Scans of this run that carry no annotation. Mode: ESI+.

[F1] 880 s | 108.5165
mz: [79.937,79.996,86.924,87.004,88.006,96.009,97.008,98.014,105.014,106.015]
height: [4.6,5.6,3.8,24.2,18.4,13.3,28.0,100.0,4.8,11.0]

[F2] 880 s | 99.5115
mz: [88.002,92.947,96.008,97.008,98.005]
height: [28.8,3.5,6.1,100.0,9.1]

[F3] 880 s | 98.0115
mz: [78.949,78.997,79.017,87.004,87.035,88.002,88.023,89.002,96.008,98.011]
height: [14.4,44.4,10.8,41.9,14.4,100.0,7.6,9.4,79.8,58.8]

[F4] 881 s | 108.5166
mz: [84.942,85.005,87.004,95.012,96.008,97.009,98.012,105.014,105.115,106.012]
height: [4.2,4.6,75.0,3.9,50.6,6.3,100.0,6.5,5.0,8.2]

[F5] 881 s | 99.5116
mz: [87.004,88.003,88.023,89.003,96.009,97.009,98.006]
height: [21.5,40.4,7.3,5.4,9.6,100.0,10.8]

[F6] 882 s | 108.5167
mz: [77.998,81.998,86.005,87.003,89.009,95.028,96.008,98.012,105.012,105.999]
height: [6.5,5.2,15.6,78.2,4.8,6.8,100.0,28.4,7.4,5.6]

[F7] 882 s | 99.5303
mz: [74.937,78.996,87.004,88.003,89.002,90.945,92.949,96.008,97.009,98.008]
height: [10.3,5.4,22.2,34.4,10.4,8.1,5.6,25.9,100.0,19.6]

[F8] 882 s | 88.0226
mz: [77.000,77.998,86.004]
height: [36.6,100.0,84.5]

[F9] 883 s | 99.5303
mz: [78.998,79.017,87.003,88.005,88.023,89.001,96.008,97.008,97.028,98.006]
height: [18.2,10.9,100.0,52.8,9.6,21.5,67.2,86.5,32.6,31.0]

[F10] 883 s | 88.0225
mz: [77.999,86.006]
height: [36.3,100.0]

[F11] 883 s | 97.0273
mz: [87.004,90.924,90.949,95.009]
height: [100.0,7.7,5.9,14.7]

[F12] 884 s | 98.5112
mz: [77.999,86.007,87.003,88.006,90.941,95.011,96.009,97.008]
height: [7.3,9.4,100.0,5.3,3.6,8.3,98.4,3.6]

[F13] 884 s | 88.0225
mz: [77.998,82.994,86.007]
height: [85.5,38.7,100.0]

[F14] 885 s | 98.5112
mz: [78.002,86.005,87.003,90.946,96.008,97.009]
height: [7.1,6.8,100.0,5.6,96.4,10.3]

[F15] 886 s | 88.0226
mz: [77.999,82.998,85.006,86.005]
height: [75.5,28.4,36.3,100.0]

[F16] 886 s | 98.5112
mz: [77.998,86.005,87.003,90.946,96.009,97.007]
height: [6.9,3.3,100.0,3.2,97.5,3.2]

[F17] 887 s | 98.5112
mz: [77.998,79.020,86.006,87.003,95.011,96.008]
height: [8.9,3.4,3.3,100.0,3.4,68.3]

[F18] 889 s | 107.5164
mz: [79.945,86.006,87.005,90.900,93.019,94.981,95.013]
height: [17.4,100.0,44.9,25.7,27.5,13.8,59.6]

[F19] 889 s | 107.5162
mz: [78.997,86.004,88.022,95.005,95.029,96.010,98.011,101.021,103.005,104.032]
height: [26.0,100.0,18.2,22.1,18.8,20.8,20.8,20.8,20.8,29.9]

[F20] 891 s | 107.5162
mz: [86.005,87.002,95.010,95.033]
height: [24.4,31.1,100.0,31.1]

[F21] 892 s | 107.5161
mz: [76.999,86.006,87.004,90.947,97.005,99.950,104.013,104.033]
height: [31.3,100.0,47.0,78.3,59.0,44.6,71.1,28.9]

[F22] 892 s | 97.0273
mz: [77.000,82.998,86.006,87.004,95.011]
height: [12.5,6.6,9.7,100.0,18.3]

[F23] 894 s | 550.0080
mz: [115.956,133.968,232.919,245.932,525.985,526.991,527.496,528.000,538.499,539.505]
height: [11.0,24.0,5.6,10.7,6.5,100.0,29.8,8.2,19.7,6.8]

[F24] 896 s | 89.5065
mz: [86.006,87.004]
height: [3.6,100.0]

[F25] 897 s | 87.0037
mz: [84.955,87.003]
height: [17.6,100.0]

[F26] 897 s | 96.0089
mz: [77.998,86.004,87.004,90.946,92.036,96.009]
height: [8.6,23.1,100.0,4.6,8.1,86.5]

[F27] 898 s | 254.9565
mz: [168.924,179.932,195.912,203.918,213.922,216.945,229.932,231.895,231.930,234.949]
height: [64.2,13.3,17.9,13.3,100.0,14.2,14.2,15.1,15.1,25.2]

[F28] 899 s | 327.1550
mz: [155.085,213.056,261.921,263.906,264.872,267.902,281.908,282.878,285.112,327.158]
height: [14.7,13.5,13.5,23.1,15.9,14.3,17.5,24.3,21.9,100.0]

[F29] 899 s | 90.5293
mz: [77.982,78.001,78.028,79.017,87.004,88.022]
height: [4.8,7.8,6.3,10.2,100.0,26.2]

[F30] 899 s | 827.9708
mz: [563.973,581.927,581.968,599.967,722.534,726.465,756.495,758.064,825.962,827.961]
height: [11.8,22.0,12.5,12.5,12.9,12.9,16.1,12.9,100.0,32.9]

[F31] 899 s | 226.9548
mz: [114.972,118.941,128.948,142.963,163.939,174.986,181.948,184.970,186.955,204.969]
height: [24.6,29.3,24.6,23.7,98.1,40.0,100.0,51.6,74.0,31.2]

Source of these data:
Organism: Citrus sinensis
Instrument: maXis 4G
Preparation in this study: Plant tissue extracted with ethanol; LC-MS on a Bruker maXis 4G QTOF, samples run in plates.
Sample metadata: strain: Valencia; genotype: rootstock: Swingle; material: Leaf; hlb disease rating: 3
Title: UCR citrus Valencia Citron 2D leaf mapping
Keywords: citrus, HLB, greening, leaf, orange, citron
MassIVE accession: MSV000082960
